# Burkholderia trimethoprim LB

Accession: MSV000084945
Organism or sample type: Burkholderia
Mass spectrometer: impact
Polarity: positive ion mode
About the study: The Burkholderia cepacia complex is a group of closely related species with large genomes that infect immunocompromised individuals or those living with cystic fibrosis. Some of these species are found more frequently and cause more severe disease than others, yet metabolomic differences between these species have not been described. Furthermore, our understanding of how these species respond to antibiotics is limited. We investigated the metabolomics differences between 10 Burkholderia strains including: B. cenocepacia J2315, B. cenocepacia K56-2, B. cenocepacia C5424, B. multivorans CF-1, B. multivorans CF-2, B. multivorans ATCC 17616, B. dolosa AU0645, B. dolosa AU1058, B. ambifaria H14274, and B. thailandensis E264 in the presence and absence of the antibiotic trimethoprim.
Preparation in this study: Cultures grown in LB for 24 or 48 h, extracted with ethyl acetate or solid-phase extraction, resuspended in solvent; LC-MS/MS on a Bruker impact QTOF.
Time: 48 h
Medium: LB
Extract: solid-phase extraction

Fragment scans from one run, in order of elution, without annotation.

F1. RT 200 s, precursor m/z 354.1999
[
70.067;26
72.082;28
83.087;22
86.062;54
97.103;51
114.056;30
125.098;39
131.083;56
166.136;11
167.121;80
184.147;100
185.150;10
191.069;18
267.146;11
283.155;51
328.690;19
345.201;67
345.702;24
]

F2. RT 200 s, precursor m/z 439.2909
[
70.066;72
71.070;3
86.098;27
98.062;19
126.057;12
129.105;4
183.152;24
211.147;62
212.150;7
229.158;100
230.162;10
326.213;63
327.216;11
]

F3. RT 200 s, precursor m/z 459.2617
[
70.067;100
72.082;21
86.062;13
97.102;12
98.062;17
131.084;11
167.121;24
169.136;27
184.148;52
197.131;63
211.148;40
229.159;15
263.143;81
264.147;11
354.206;95
354.707;29
360.198;56
459.267;75
]

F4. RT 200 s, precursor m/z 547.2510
[
70.067;28
84.046;22
86.098;12
101.073;30
130.067;42
132.083;15
133.063;25
159.094;94
170.063;47
183.116;25
202.090;20
228.137;30
229.122;27
246.148;52
285.092;14
430.179;27
530.234;19
547.259;100
]

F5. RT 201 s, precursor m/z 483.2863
[
70.066;47
84.046;7
86.098;17
98.062;4
110.073;5
126.057;5
129.105;5
169.137;6
183.152;14
211.147;18
215.143;100
216.146;13
217.123;8
308.202;6
316.193;8
474.288;6
474.791;5
483.292;11
]

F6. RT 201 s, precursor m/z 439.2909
[
70.067;67
86.098;24
98.062;18
126.057;10
183.152;23
211.147;61
212.150;7
229.158;100
230.162;10
326.213;68
327.216;10
]

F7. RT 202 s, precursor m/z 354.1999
[
70.067;34
72.082;30
83.087;23
86.062;56
97.103;53
114.057;26
125.098;38
131.084;57
167.121;82
184.148;100
185.151;12
191.070;18
249.127;15
274.149;13
283.155;43
328.690;15
345.201;57
345.702;22
]

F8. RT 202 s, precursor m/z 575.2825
[
70.067;100
86.098;15
110.073;52
116.072;15
120.083;62
178.137;21
183.152;68
211.148;29
217.085;15
217.137;35
223.159;68
226.122;35
245.132;23
251.155;27
326.212;16
330.208;22
331.168;51
428.222;24
]

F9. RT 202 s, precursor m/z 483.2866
[
70.067;46
74.061;4
84.046;5
84.082;4
86.098;12
98.062;4
110.074;4
126.057;5
129.105;6
183.153;11
195.116;4
211.148;15
215.143;100
216.145;13
308.203;5
316.192;9
474.289;9
474.791;5
]

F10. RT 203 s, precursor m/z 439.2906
[
70.067;68
71.070;3
86.098;25
98.062;16
126.058;12
183.153;25
211.148;62
212.151;7
229.159;100
230.162;10
326.214;66
327.217;10
]

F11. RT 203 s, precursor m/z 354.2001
[
70.067;29
72.083;33
83.088;22
86.062;58
97.103;43
114.057;34
125.099;44
131.084;60
167.121;89
184.148;100
185.151;11
191.070;16
267.147;15
274.151;13
283.156;48
328.691;14
345.202;59
345.703;21
]

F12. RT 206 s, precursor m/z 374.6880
[
70.067;75
84.047;24
84.083;25
86.099;16
120.084;20
129.106;18
130.090;18
147.116;29
167.086;81
185.096;27
195.081;18
215.090;15
217.139;25
233.101;35
243.092;51
244.171;100
245.156;15
259.081;17
]

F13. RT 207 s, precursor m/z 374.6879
[
70.067;66
84.047;22
84.083;27
86.099;13
120.084;20
129.105;21
130.089;18
147.116;29
167.085;84
185.097;22
195.081;28
217.138;26
233.100;23
243.092;41
244.171;100
245.154;17
259.081;28
341.690;13
]

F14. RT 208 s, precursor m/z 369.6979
[
70.067;36
72.083;100
83.088;17
86.063;75
97.104;35
110.074;13
112.078;15
113.074;20
114.058;39
120.084;16
125.099;30
131.085;73
159.095;14
191.072;14
282.145;23
360.209;17
360.702;44
361.202;21
]

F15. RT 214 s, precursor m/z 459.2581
[
70.068;100
72.083;11
86.099;9
98.064;18
110.075;8
120.085;33
126.059;12
169.139;33
197.135;73
198.137;8
229.162;23
245.138;5
249.132;8
263.147;87
264.151;12
277.127;7
360.203;62
361.206;12
]

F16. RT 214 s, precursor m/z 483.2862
[
70.068;38
74.062;4
84.047;5
86.100;14
98.063;5
110.074;4
129.107;5
183.155;13
211.151;18
215.146;100
216.148;11
230.121;5
316.197;8
362.253;4
377.204;4
474.295;11
474.795;4
481.757;5
]

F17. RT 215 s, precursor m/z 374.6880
[
70.068;61
84.047;15
84.084;17
102.059;13
104.057;15
120.085;14
129.106;15
130.090;16
147.117;29
167.087;88
185.098;34
215.092;20
217.141;23
233.103;47
243.092;27
244.174;100
245.156;26
261.099;11
]

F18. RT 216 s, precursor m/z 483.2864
[
70.068;43
74.063;4
84.048;4
86.099;16
98.064;4
126.059;4
129.107;4
183.156;11
211.152;18
215.146;100
216.150;12
230.122;4
272.170;4
308.208;5
316.198;9
377.206;4
474.297;9
474.798;6
]

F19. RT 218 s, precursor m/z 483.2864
[
70.068;43
74.063;4
86.100;15
126.059;4
127.091;4
129.107;4
155.087;5
183.155;14
195.120;4
211.151;16
215.146;100
216.150;12
230.121;4
272.170;4
308.206;6
316.198;8
474.296;9
474.798;6
]

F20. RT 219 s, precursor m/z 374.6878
[
70.068;67
84.048;16
84.084;16
102.059;14
104.057;16
120.085;17
129.107;16
130.091;17
147.118;29
167.087;94
185.099;37
215.093;21
217.141;26
233.104;48
243.089;17
244.174;100
245.158;25
245.176;15
]

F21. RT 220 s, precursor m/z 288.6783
[
70.068;31
83.064;3
86.064;4
86.100;16
95.064;4
110.076;100
111.078;6
114.059;4
116.075;66
117.078;3
131.086;9
138.072;3
178.141;20
223.164;26
224.166;4
251.160;29
252.164;4
261.108;3
]

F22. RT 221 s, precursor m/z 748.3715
[
70.068;30
84.084;6
129.107;15
147.119;14
185.100;9
217.142;35
226.164;13
229.163;7
233.104;21
244.175;100
245.139;15
245.178;14
261.101;30
263.150;6
358.159;6
391.249;6
488.307;7
746.396;11
]

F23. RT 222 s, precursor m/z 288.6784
[
70.068;34
83.064;4
86.064;5
86.100;14
95.064;4
110.076;100
111.078;7
114.060;5
116.075;72
117.079;4
131.086;11
138.072;4
178.141;21
223.164;26
224.167;3
251.160;27
252.162;4
273.192;5
]

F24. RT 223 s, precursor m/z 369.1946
[
69.073;14
70.068;29
72.084;26
86.064;48
97.069;12
114.060;20
130.070;21
131.087;46
132.087;15
159.098;100
160.101;12
170.068;13
213.148;13
296.164;13
312.174;32
312.675;12
360.205;42
360.707;19
]

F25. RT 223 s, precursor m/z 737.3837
[
70.068;19
72.084;50
86.064;43
89.111;45
131.087;32
159.098;87
184.152;60
200.145;18
229.164;24
230.174;34
246.132;26
258.171;23
263.150;38
275.198;100
362.234;39
463.224;27
493.262;27
735.417;73
]

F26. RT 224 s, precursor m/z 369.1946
[
69.073;15
70.068;35
72.084;35
84.085;27
86.064;46
89.111;16
97.069;17
110.076;14
114.060;24
130.071;18
131.087;61
132.087;20
159.098;100
296.166;15
312.175;36
312.676;14
360.205;44
360.706;16
]

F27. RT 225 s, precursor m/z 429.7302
[
70.068;94
84.048;12
84.085;41
86.100;14
104.057;12
120.086;17
129.108;100
147.119;18
167.089;93
215.094;11
217.143;34
226.165;32
245.137;12
263.151;25
275.220;23
308.709;43
309.209;17
372.278;27
]

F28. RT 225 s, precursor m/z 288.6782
[
70.068;48
83.089;6
85.080;8
86.064;37
86.100;11
97.105;7
110.076;69
111.079;6
114.060;38
116.076;100
131.087;77
132.071;8
149.098;28
178.141;15
223.165;18
251.161;18
255.182;9
273.192;30
]

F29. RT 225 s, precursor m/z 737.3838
[
70.069;23
72.084;27
86.064;21
89.111;28
131.087;18
159.084;28
159.098;31
167.124;18
184.152;75
185.154;13
200.146;14
229.165;22
230.172;14
244.140;16
247.186;12
263.150;38
275.198;32
735.420;100
]

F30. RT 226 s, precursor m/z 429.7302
[
70.068;89
84.085;42
86.100;17
120.086;19
129.108;96
147.119;18
148.067;15
155.089;12
167.089;100
186.132;12
217.143;38
226.165;42
229.165;14
263.151;17
275.220;21
308.707;38
309.209;15
372.276;27
]

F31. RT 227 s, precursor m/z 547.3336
[
70.068;100
86.100;35
98.064;16
129.108;15
147.120;21
169.141;27
183.158;40
197.137;22
211.153;49
229.166;18
245.139;21
343.249;17
350.187;16
425.232;18
426.241;24
447.246;20
490.815;20
491.316;14
]

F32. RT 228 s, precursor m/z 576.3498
[
70.069;41
86.101;12
110.077;82
116.076;22
120.087;9
138.073;10
178.142;34
183.158;74
184.161;8
206.139;8
211.154;39
217.143;6
223.166;100
224.169;11
229.165;44
251.162;38
326.222;25
475.244;5
]

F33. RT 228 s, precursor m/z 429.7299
[
70.069;100
72.084;31
84.085;35
86.100;40
127.092;21
129.108;75
141.108;21
148.067;67
155.089;48
167.089;79
186.132;55
214.129;26
217.144;30
226.166;24
229.164;22
284.137;36
308.709;33
372.278;24
]

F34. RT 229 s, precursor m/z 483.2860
[
70.069;37
84.048;4
86.101;11
126.061;4
169.142;3
183.158;12
211.154;15
215.149;100
216.152;12
245.140;7
308.211;5
316.202;8
360.234;3
362.215;11
362.717;4
391.254;3
474.304;8
474.803;6
]

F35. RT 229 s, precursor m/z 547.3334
[
70.069;100
86.101;31
98.065;15
126.061;14
129.108;11
147.119;16
169.142;21
183.158;37
197.138;15
211.154;46
229.165;11
230.123;10
245.141;11
343.250;20
426.242;10
447.246;10
490.816;19
491.317;12
]

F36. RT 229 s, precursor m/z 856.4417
[
70.069;4
155.089;13
186.132;17
213.170;4
214.129;8
247.141;6
256.141;8
284.138;100
285.141;13
300.170;6
369.231;28
370.234;5
397.227;56
398.230;10
468.305;7
496.302;12
643.361;16
644.364;5
]

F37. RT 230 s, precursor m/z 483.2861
[
70.069;37
84.049;3
86.101;12
98.065;3
126.062;4
169.142;4
183.158;13
195.122;3
211.155;14
215.149;100
216.153;12
230.124;4
245.141;4
308.212;5
316.202;8
362.217;5
474.305;8
474.806;5
]

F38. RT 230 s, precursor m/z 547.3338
[
70.069;100
86.101;35
98.065;13
126.061;16
129.109;15
130.092;14
147.120;18
169.141;25
183.158;43
197.138;21
211.154;51
229.165;15
245.140;13
343.250;24
426.244;15
447.246;11
490.816;22
491.318;13
]

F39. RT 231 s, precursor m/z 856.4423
[
70.069;4
155.089;12
186.133;17
214.129;7
243.146;4
247.140;7
256.142;7
284.138;100
285.141;12
300.170;6
369.232;28
370.234;5
397.228;51
398.231;11
468.306;6
496.302;13
643.362;16
644.366;5
]

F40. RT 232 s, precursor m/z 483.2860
[
70.069;36
74.064;4
84.049;4
86.101;11
98.065;4
126.062;4
169.142;4
183.158;12
211.154;16
215.150;100
216.153;12
230.125;4
308.212;5
316.203;7
474.305;8
474.805;5
]

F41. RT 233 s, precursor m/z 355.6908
[
70.069;39
72.085;48
83.090;22
86.065;67
89.113;20
97.107;63
104.058;81
114.061;32
125.103;52
131.088;78
143.089;25
191.077;23
220.159;28
267.137;29
268.145;62
276.145;26
346.704;100
347.205;41
]

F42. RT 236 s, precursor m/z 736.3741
[
70.069;28
72.085;51
86.065;61
89.112;39
105.108;36
113.077;32
114.062;23
131.089;61
159.085;28
167.126;24
184.155;100
200.151;22
215.078;25
243.075;38
247.189;38
257.200;22
263.186;29
334.227;26
]

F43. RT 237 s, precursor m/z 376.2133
[
70.070;82
72.085;52
86.065;100
86.102;18
89.113;25
97.107;24
113.078;33
114.062;47
120.088;24
131.089;73
139.120;24
183.160;27
191.077;18
211.157;19
289.167;20
298.173;57
367.230;74
367.730;24
]

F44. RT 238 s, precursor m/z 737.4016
[
70.069;33
72.085;45
86.065;94
88.081;34
89.112;42
105.108;75
113.077;48
114.062;34
131.089;88
159.086;38
184.155;100
215.078;34
243.075;55
247.190;57
263.186;44
334.228;36
481.254;33
735.431;61
]

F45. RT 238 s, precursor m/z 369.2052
[
70.070;56
86.065;100
88.081;39
105.109;26
110.078;14
113.078;38
114.062;51
116.077;11
120.088;10
127.119;55
131.089;86
191.077;17
257.202;17
297.167;15
306.171;52
306.673;17
350.223;9
360.222;12
]

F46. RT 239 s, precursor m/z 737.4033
[
70.070;35
72.086;33
86.065;97
88.081;53
105.109;89
113.077;40
114.062;37
131.089;100
159.086;32
184.155;87
243.076;37
245.175;33
247.191;34
257.201;40
263.187;51
350.224;41
481.254;38
735.431;62
]

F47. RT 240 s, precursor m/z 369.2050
[
70.069;61
86.065;94
88.081;44
105.109;27
109.107;11
113.078;36
114.062;54
116.078;10
127.119;53
131.089;100
191.078;19
200.115;9
257.201;16
297.167;21
306.172;60
306.673;17
350.225;10
360.222;13
]

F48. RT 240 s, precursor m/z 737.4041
[
70.070;35
86.065;100
88.082;53
105.109;94
113.078;39
114.062;38
131.089;98
159.086;30
184.156;81
244.107;25
244.144;22
245.176;33
257.202;57
263.188;58
350.226;45
359.142;27
481.255;43
735.433;47
]

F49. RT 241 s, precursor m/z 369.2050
[
70.070;52
86.066;100
88.081;39
105.109;31
109.108;10
113.078;40
114.062;48
127.119;50
131.090;92
191.078;19
201.064;8
257.202;19
290.162;9
297.167;19
306.172;58
306.674;18
350.225;10
360.222;13
]

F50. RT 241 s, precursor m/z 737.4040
[
70.069;32
86.066;89
88.081;55
105.109;87
113.078;35
114.062;33
131.090;100
159.086;22
184.156;50
244.109;25
245.176;26
257.202;50
263.188;57
332.214;20
350.226;48
359.143;25
481.255;44
735.433;34
]

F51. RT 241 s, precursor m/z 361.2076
[
70.070;33
72.086;45
86.066;92
89.113;17
109.108;12
113.078;41
114.062;47
127.120;58
131.090;100
191.078;17
247.192;14
257.201;15
263.157;9
282.164;11
289.169;17
298.174;61
298.676;17
334.229;16
]

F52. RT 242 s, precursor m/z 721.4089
[
70.070;17
72.086;50
86.066;74
89.113;55
113.078;35
114.062;25
131.090;79
159.086;22
167.128;35
184.156;100
215.225;27
219.076;16
229.177;21
244.109;22
247.192;75
257.202;28
334.230;78
465.260;64
]

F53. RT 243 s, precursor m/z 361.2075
[
70.070;33
72.086;54
86.066;100
89.113;23
109.108;13
113.078;44
114.062;54
127.120;70
131.090;97
146.055;12
191.079;17
247.193;15
257.202;15
282.165;10
289.169;21
298.175;71
298.676;19
334.230;18
]

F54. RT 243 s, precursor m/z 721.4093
[
70.070;18
72.085;56
86.066;83
89.113;69
113.078;35
114.062;34
131.089;90
167.128;33
184.156;86
191.079;18
215.225;28
219.075;19
229.179;24
244.108;25
247.192;100
257.202;41
334.230;94
465.260;80
]

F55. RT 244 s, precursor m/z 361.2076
[
70.070;33
72.086;53
86.066;100
89.114;22
109.108;13
113.079;44
114.063;61
127.120;65
131.090;98
191.079;22
247.194;14
257.202;17
263.156;10
282.166;12
289.170;22
298.175;61
298.678;19
334.232;15
]

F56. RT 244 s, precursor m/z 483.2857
[
70.070;37
84.050;4
86.102;11
126.063;4
127.120;4
131.090;6
183.161;14
211.158;14
215.153;100
216.156;11
245.144;16
308.217;6
316.207;9
361.231;37
361.733;12
465.261;6
474.313;9
474.812;6
]

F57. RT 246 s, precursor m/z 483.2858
[
70.070;36
86.066;4
86.102;11
98.067;4
126.063;4
131.090;6
183.161;12
211.158;16
215.153;100
216.157;12
245.144;15
308.217;6
316.208;9
361.232;36
361.734;12
465.262;6
474.313;10
474.814;6
]

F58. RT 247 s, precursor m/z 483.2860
[
70.070;36
84.050;4
86.066;5
86.103;11
127.121;4
131.090;7
183.162;12
211.159;14
215.154;100
216.157;11
245.145;18
308.217;6
316.209;9
361.233;41
361.735;15
465.262;7
474.314;8
474.814;6
]

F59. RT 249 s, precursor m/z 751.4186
[
70.070;33
86.066;18
88.082;38
100.083;87
105.110;59
114.063;19
131.091;25
145.107;27
159.087;26
182.142;29
200.153;66
201.138;20
212.118;36
229.171;37
244.146;100
263.190;38
350.229;23
481.260;21
]

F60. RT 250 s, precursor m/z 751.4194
[
70.071;40
88.082;32
100.083;100
105.110;74
131.091;21
145.107;38
182.141;19
200.153;41
201.137;26
211.158;20
212.117;43
229.171;38
244.146;95
245.178;20
263.190;48
350.228;33
440.282;20
481.260;32
]

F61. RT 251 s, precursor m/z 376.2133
[
70.070;50
84.087;12
86.066;26
86.102;12
88.082;29
100.083;100
105.110;19
109.109;11
113.079;16
114.063;13
120.088;13
127.120;60
131.090;14
145.107;27
201.137;13
244.146;13
313.183;81
313.685;23
]

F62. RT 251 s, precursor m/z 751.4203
[
70.070;33
86.066;18
88.082;35
100.083;100
105.109;62
131.091;18
145.107;30
183.162;21
201.137;23
203.116;17
211.158;22
212.117;37
229.169;32
244.146;92
263.189;37
350.227;27
440.281;17
481.257;24
]

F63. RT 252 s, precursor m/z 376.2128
[
70.070;46
86.066;21
86.103;12
88.082;27
100.083;100
105.110;21
109.109;8
113.079;19
114.063;11
127.121;53
131.091;13
145.107;25
173.140;8
191.080;8
201.137;11
244.146;10
313.183;69
313.685;20
]

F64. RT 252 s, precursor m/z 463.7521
[
70.070;47
72.086;4
84.051;8
86.103;10
98.067;5
101.079;5
120.089;14
126.064;4
169.146;9
195.127;5
197.143;11
209.106;4
217.149;17
227.118;5
245.130;100
246.133;11
342.206;8
455.296;4
]

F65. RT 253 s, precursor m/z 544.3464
[
70.070;42
86.103;15
98.067;6
126.063;7
129.111;7
130.060;8
147.086;37
183.162;13
211.159;24
226.171;9
227.119;8
244.146;100
245.149;17
323.230;10
422.308;6
424.252;8
487.839;6
535.399;6
]

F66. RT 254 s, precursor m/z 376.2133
[
70.070;54
84.087;11
86.066;26
86.103;11
88.082;33
100.083;100
105.110;24
113.079;19
114.062;12
120.090;10
127.121;59
131.091;15
145.107;27
173.141;16
201.138;11
244.147;15
313.184;81
313.685;21
]

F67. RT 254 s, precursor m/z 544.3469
[
70.070;38
84.087;6
86.103;14
129.112;8
130.059;7
147.086;33
183.162;13
211.159;21
215.154;5
226.172;9
227.120;7
229.171;5
244.147;100
245.150;17
323.233;10
422.306;6
424.253;7
487.839;6
]

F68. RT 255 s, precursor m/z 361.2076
[
70.070;46
72.086;51
86.066;100
89.114;21
109.109;12
113.079;40
114.063;52
127.121;60
131.091;93
146.054;11
191.080;17
247.194;12
257.203;14
263.157;12
289.171;20
298.176;54
298.678;17
334.233;15
]

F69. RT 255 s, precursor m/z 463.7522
[
70.070;47
72.086;5
84.051;8
86.103;10
101.078;5
120.089;13
126.063;6
169.145;11
195.125;5
197.142;13
217.148;14
227.119;5
245.131;100
246.134;12
263.157;4
342.206;8
407.274;5
455.295;4
]

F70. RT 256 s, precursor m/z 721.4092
[
70.070;54
72.086;59
86.066;80
89.114;70
113.079;31
114.063;36
131.091;99
183.163;32
212.118;45
215.226;27
229.171;36
244.146;35
246.127;24
247.194;100
257.204;31
286.196;30
334.232;87
465.264;58
]

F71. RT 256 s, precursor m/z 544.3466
[
70.070;42
84.087;7
86.103;13
129.111;7
130.059;6
147.087;28
169.146;7
183.162;14
211.159;16
215.154;5
226.171;11
227.119;7
244.146;100
245.147;13
323.231;7
325.246;5
422.307;5
542.341;7
]

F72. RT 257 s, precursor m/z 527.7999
[
70.070;100
72.086;13
86.102;21
106.057;15
120.089;13
169.145;34
173.140;27
197.142;43
201.137;23
211.158;14
215.153;90
217.149;30
245.145;41
302.192;18
358.236;12
373.234;20
424.778;15
478.299;23
]

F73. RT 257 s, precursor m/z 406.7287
[
70.070;35
72.086;11
84.050;8
86.102;20
102.062;11
133.070;8
196.158;15
197.142;23
213.101;15
214.169;18
215.154;5
224.155;9
225.139;7
230.129;100
231.132;9
242.167;11
353.206;5
371.217;9
]

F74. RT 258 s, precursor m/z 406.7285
[
70.070;41
72.085;7
84.050;8
86.102;17
102.062;13
133.070;10
196.158;17
197.142;24
213.101;17
214.169;22
215.154;7
224.155;10
225.139;7
230.129;100
231.132;11
242.166;11
353.205;6
371.218;13
]
